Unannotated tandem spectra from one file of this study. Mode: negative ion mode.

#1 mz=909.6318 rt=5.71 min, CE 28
-----
> 101.0742=4
> 909.6317=100
-----

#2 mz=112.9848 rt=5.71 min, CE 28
-----
> 68.9948=100
-----

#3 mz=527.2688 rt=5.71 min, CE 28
-----
> 87.0443=2
> 96.9591=13
> 525.3872=5
> 527.2678=100
-----

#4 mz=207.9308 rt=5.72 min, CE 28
-----
> 87.9243=13
> 103.9192=23
> 118.9921=35
> 123.9456=8
> 162.9821=100
-----

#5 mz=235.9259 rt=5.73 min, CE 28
-----
> 103.9192=100
-----

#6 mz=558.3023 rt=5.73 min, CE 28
-----
> 61.9874=7
> 62.0354=4
> 514.3125=10
> 556.3347=3
> 558.3019=100
-----

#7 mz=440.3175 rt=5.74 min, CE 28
-----
> 60.9922=7
> 61.9874=17
> 173.0924=8
> 375.2655=16
> 395.2884=6
> 440.3177=100
-----

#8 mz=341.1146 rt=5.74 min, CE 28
-----
> 59.0129=13
> 89.0234=21
> 91.0391=100
> 249.0666=70
-----

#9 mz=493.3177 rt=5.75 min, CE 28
-----
> 73.0286=10
> 96.9592=11
> 149.0600=21
> 177.0914=11
> 191.1074=16
> 447.3167=10
> 449.3352=14
> 491.2987=12
> 491.3376=15
> 493.3190=100
-----

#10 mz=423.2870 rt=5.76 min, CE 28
-----
> 157.0974=30
> 209.1291=42
> 221.1290=12
> 245.1913=8
> 359.2704=100
> 360.2741=24
> 377.2810=7
-----

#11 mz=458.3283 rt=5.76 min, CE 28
-----
> 50.9266=4
> 60.9922=5
> 61.9874=10
> 382.3116=33
> 383.3149=9
> 396.3279=8
> 440.3176=6
> 458.3282=100
-----

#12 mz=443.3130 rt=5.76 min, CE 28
-----
> 259.1660=56
> 379.2964=63
> 397.3070=100
> 398.3109=27
-----

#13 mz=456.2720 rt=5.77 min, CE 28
-----
> 61.9874=100
> 214.0985=5
-----

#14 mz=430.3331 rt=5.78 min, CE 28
-----
> 61.9874=3
> 384.3272=12
> 385.3296=4
> 428.3170=3
> 430.3329=100
-----

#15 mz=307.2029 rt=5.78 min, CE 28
-----
> 122.0601=11
> 138.0552=14
> 150.0553=29
> 156.1385=58
> 167.0819=60
> 307.2028=100
-----

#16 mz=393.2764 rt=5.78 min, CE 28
-----
> 100.0394=13
> 173.0924=51
> 225.1239=30
> 245.1908=16
> 375.2652=100
> 376.2682=23
-----

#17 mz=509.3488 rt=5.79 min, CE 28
-----
> 83.0491=15
> 87.0442=37
> 96.9592=62
> 159.1014=18
> 189.1127=20
> 205.1227=35
> 435.3125=17
> 465.3210=19
> 509.3501=100
-----

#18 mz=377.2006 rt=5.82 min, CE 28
-----
> 79.9563=2
> 96.9591=71
> 98.9550=1
> 167.0009=2
> 375.2245=2
> 377.2004=100
-----

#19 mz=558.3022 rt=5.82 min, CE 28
-----
> 61.9875=12
> 62.0353=5
> 514.3124=9
> 556.3361=7
> 558.3018=100
-----

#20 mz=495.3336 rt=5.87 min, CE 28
-----
> 61.9874=68
> 99.9249=30
> 115.9198=100
> 116.9276=98
> 495.3304=65
-----

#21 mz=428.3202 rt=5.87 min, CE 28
-----
> 428.3173=100
-----

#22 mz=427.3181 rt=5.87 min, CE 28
-----
> 426.3004=100
-----

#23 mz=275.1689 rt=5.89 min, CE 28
-----
> 169.1225=4
> 211.1698=100
> 212.1732=13
> 260.1448=7
> 275.1687=80
-----

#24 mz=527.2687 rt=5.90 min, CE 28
-----
> 96.9591=13
> 525.3723=2
> 527.2678=100
-----

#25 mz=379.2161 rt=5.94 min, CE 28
-----
> 96.9591=44
> 377.1999=3
> 379.2160=100
-----

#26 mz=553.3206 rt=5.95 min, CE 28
-----
> 87.0442=4
> 96.9591=5
> 507.3706=12
> 508.3740=4
> 509.3867=4
> 551.3024=5
> 553.3216=100
-----

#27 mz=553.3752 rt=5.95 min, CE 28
-----
> 96.9591=38
> 152.9855=32
> 507.3700=100
> 508.3733=34
> 509.3862=56
> 522.2978=60
> 551.3079=26
-----

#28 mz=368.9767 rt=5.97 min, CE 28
-----
> 118.9916=13
> 168.9886=100
> 169.9922=3
> 218.9857=21
> 368.9767=81
-----

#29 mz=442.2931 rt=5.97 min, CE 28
-----
> 61.9874=100
-----

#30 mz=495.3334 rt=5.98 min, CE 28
-----
> 495.3303=100
-----
